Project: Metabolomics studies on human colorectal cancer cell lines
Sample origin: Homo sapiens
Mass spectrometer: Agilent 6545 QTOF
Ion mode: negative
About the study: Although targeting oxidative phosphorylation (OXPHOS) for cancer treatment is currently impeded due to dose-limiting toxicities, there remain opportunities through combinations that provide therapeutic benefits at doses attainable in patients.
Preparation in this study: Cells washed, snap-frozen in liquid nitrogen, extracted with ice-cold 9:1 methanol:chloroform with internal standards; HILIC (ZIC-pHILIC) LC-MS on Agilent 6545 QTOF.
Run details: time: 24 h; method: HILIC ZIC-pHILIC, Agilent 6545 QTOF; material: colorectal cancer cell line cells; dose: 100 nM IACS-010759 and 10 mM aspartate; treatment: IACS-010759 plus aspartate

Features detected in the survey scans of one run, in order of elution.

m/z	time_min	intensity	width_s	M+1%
426.101	27.65	3.5e3	16	-
189.047	27.66	3.6e3	20	-
389.914	27.66	2.9e3	11	-
242.103	27.66	2.6e3	31	-
434.099	27.67	8.3e3	112	-
640.834	27.67	7.0e3	108	-
255.232	27.67	2.4e3	14	-
326.036	27.68	6.4e3	17	-
303.543	27.68	3.6e3	14	-
233.020	27.69	8.1e3	129	-
240.143	27.69	4.6e3	53	-
274.912	27.69	2.9e3	5	-
312.548	27.73	3.3e3	33	55
436.110	27.74	7.8e3	11	-
334.544	27.74	5.7e3	80	-
325.046	27.74	3.1e3	51	-
147.028	27.74	3.1e3	151	-
362.056	27.74	2.7e3	33	-
345.045	27.74	2.3e3	26	-
344.063	27.75	5.6e3	18	-
474.843	27.75	3.1e3	38	-
293.898	27.75	2.8e3	11	-
334.565	27.77	2.9e3	18	-
294.896	27.77	2.7e3	9	-
347.124	27.77	2.5e3	18	-
238.128	27.78	8.1e3	92	-
196.905	27.78	4.0e3	11	-
306.076	27.78	3.5e3	68	-
414.877	27.78	2.9e3	53	-
336.919	27.79	4.2e3	58	-
188.092	27.79	3.6e3	48	-
251.031	27.81	4.2e3	14	-
233.943	27.81	2.6e3	11	-
335.041	27.83	5.1e3	26	-
233.039	27.83	4.6e3	93	-
342.046	27.83	2.3e3	15	-
426.581	27.84	2.6e3	21	-
238.146	27.85	5.1e3	48	-
489.067	27.85	4.8e3	60	-
240.160	27.85	3.2e3	51	-
